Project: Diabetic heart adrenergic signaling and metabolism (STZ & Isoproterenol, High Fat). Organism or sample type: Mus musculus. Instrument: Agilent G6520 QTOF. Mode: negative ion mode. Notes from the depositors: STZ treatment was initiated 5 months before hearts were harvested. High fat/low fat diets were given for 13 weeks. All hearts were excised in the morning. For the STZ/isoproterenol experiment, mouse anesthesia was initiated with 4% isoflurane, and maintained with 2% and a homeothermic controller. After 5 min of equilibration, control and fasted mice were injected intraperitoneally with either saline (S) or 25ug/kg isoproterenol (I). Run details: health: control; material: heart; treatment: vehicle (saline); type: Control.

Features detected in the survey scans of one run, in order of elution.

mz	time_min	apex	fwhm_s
850.515	4.57	8.3e2	10
269.117	4.58	4.2e3	23
89.033	4.58	2.6e3	8
168.011	4.60	1.2e3	68
203.986	4.62	1.2e3	41
245.967	4.62	8.4e2	37
221.144	4.63	3.6e3	16
921.598	4.63	1.5e3	47
600.214	4.63	1.5e3	57
335.211	4.63	1.2e3	12
891.554	4.63	8.3e2	6
594.490	4.63	8.1e2	27
646.587	4.65	9.6e2	37
1121.986	4.66	8.9e2	56
357.033	4.66	8.1e2	47
190.009	4.68	3.8e3	72
271.100	4.68	1.3e3	9
885.580	4.68	8.9e2	30
824.498	4.68	8.4e2	16
733.459	4.68	8.2e2	16
407.275	4.70	1.7e3	21
385.245	4.70	1.5e3	20
355.241	4.70	1.3e3	8
365.226	4.70	1.3e3	11
375.199	4.71	1.0e3	25
283.018	4.71	9.6e2	5
289.060	4.71	8.2e2	22
335.208	4.73	1.3e3	17
481.243	4.73	1.0e3	19
383.276	4.73	1.0e3	18
131.058	4.75	3.4e3	66
912.599	4.75	2.1e3	47
133.008	4.75	1.1e3	24
850.525	4.75	1.0e3	20
962.611	4.75	9.1e2	27
240.158	4.76	3.8e3	16
288.070	4.76	2.6e3	29
145.994	4.76	2.3e3	71
534.469	4.76	1.2e3	57
333.205	4.76	8.4e2	5
